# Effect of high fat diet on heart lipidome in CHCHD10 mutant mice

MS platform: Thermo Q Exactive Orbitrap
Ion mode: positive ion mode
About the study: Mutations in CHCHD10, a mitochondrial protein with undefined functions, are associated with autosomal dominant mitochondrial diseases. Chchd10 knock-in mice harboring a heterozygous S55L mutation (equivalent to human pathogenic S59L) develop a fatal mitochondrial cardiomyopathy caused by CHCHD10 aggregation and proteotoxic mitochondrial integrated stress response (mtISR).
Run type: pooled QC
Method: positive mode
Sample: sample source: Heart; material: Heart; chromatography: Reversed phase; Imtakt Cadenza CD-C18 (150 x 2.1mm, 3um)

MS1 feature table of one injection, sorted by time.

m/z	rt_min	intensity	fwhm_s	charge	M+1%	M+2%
595.3161	6.31	1.4e6	11	1	47	-
1056.7814	6.31	1.2e6	6	-	-	-
556.4402	6.31	1.1e6	11	-	-	-
527.3846	6.31	1.0e6	8	-	-	-
998.7736	6.31	9.4e5	6	-	-	-
346.3323	6.31	8.7e5	7	-	-	-
339.2882	6.31	8.7e5	8	-	-	-
1008.6981	6.31	8.4e5	6	-	-	-
509.3329	6.31	7.7e5	7	-	-	-
550.3495	6.31	7.0e5	7	-	-	-
991.7271	6.31	6.9e5	6	-	-	-
620.3902	6.31	6.0e5	7	-	-	-
1091.7001	6.31	5.3e5	10	-	-	-
782.5666	6.31	4.4e5	17	-	-	-
619.3670	6.31	4.0e5	10	-	-	-
1065.6828	6.33	3.4e6	8	1	85	-
1069.7155	6.33	2.2e6	6	1	74	42
612.3230	6.33	5.2e5	10	-	-	-
653.4230	6.33	5.0e5	7	-	-	-
357.2562	6.33	4.1e5	4	-	-	-
641.3578	6.33	3.9e5	7	-	-	-
504.3432	6.35	1.8e6	12	-	-	-
982.6821	6.35	1.5e6	8	1	51	18
586.3254	6.35	8.3e5	8	1	48	-
660.4669	6.35	5.5e5	10	-	-	-
286.3097	6.35	4.4e5	4	-	-	-
606.3054	6.35	4.2e5	7	-	-	-
975.6386	6.38	3.5e6	5	1	54	18
997.6204	6.38	3.2e6	7	1	45	-
436.2809	6.38	1.6e6	8	1	39	-
667.3740	6.38	1.5e6	11	1	30	-
949.6232	6.38	1.4e6	7	1	43	-
1004.6643	6.38	1.1e6	10	-	-	-
485.3038	6.38	7.8e5	8	-	-	-
971.6048	6.38	7.0e5	8	1	76	-
1019.6036	6.38	6.3e5	5	-	-	-
355.2403	6.38	5.7e5	7	-	-	-
523.2592	6.38	4.9e5	7	-	-	-
445.1195	6.38	4.9e5	10	-	-	-
1013.5914	6.38	4.7e5	4	-	-	-
476.2738	6.40	7.0e6	8	1	24	-
621.3318	6.40	3.7e6	10	1	36	7
907.5763	6.40	2.7e6	5	1	47	12
313.2728	6.40	1.7e6	8	1	20	-
492.2479	6.40	1.5e6	8	-	-	-
414.3568	6.40	1.5e6	10	1	31	-
929.5581	6.40	1.1e6	7	1	69	-
507.2853	6.40	8.1e5	8	1	34	-
480.1569	6.40	7.5e5	5	-	-	-
463.1298	6.40	6.2e5	8	-	-	-
598.3849	6.40	5.4e5	8	1	30	-
371.1003	6.40	5.2e5	5	-	-	-
558.3172	6.40	4.4e5	7	-	-	-
355.0692	6.40	4.3e5	7	-	-	-
512.4150	6.42	1.2e6	10	-	-	-
498.2556	6.42	1.1e6	8	1	28	-
643.3134	6.42	1.1e6	11	-	-	-
608.3905	6.42	4.2e5	8	-	-	-
689.3553	6.42	4.0e5	11	-	-	-
951.5385	6.42	3.8e5	7	-	-	-
496.3978	6.44	6.4e6	12	1	39	7
472.3995	6.44	1.2e6	7	1	32	-
686.5036	6.44	5.8e5	8	-	-	-
372.2892	6.44	3.8e5	7	-	-	-
940.6354	6.47	1.5e6	7	1	45	-
564.3651	6.47	1.4e6	10	1	30	-
622.4060	6.47	7.8e5	13	-	-	-
962.6176	6.47	7.2e5	10	-	-	-
638.4382	6.47	6.6e5	7	1	38	-
408.2863	6.47	4.6e5	10	-	-	-
392.3126	6.47	4.4e5	10	1	30	-
538.3491	6.49	2.6e6	10	1	33	-
666.4323	6.49	1.8e6	8	1	39	11
531.3144	6.49	1.1e6	7	1	23	-
1005.6679	6.49	5.3e5	17	-	-	-
562.3469	6.49	4.6e5	8	-	-	-
383.2718	6.49	3.9e5	7	-	-	-
509.3333	6.52	8.7e6	8	1	24	4
486.3451	6.52	4.1e6	8	-	-	-
973.6952	6.52	3.5e6	7	1	55	-
540.3650	6.52	3.4e6	8	1	30	7
478.3884	6.52	3.3e6	8	1	29	-
525.3074	6.52	2.8e6	7	-	-	-
995.6773	6.52	1.3e6	7	1	46	-
1008.6969	6.52	1.2e6	8	1	58	-
346.3324	6.52	1.1e6	10	1	22	-
469.3411	6.52	1.1e6	10	1	25	-
1030.6799	6.52	9.0e5	7	1	64	-
440.3725	6.52	8.5e5	10	1	35	-
498.4153	6.52	6.9e5	10	1	38	-
642.4770	6.52	6.8e5	11	1	29	-
1010.6132	6.52	6.7e5	5	-	-	-
513.3346	6.52	5.9e5	7	-	-	-
972.6891	6.52	5.9e5	7	-	-	-
933.5907	6.52	5.5e5	8	1	62	-
1015.7401	6.52	4.4e5	6	-	-	-
966.6504	6.54	7.3e6	7	1	54	16
988.6317	6.54	2.7e6	7	1	43	-
336.3252	6.54	1.6e6	10	1	22	-
586.3261	6.54	1.1e6	10	1	31	-
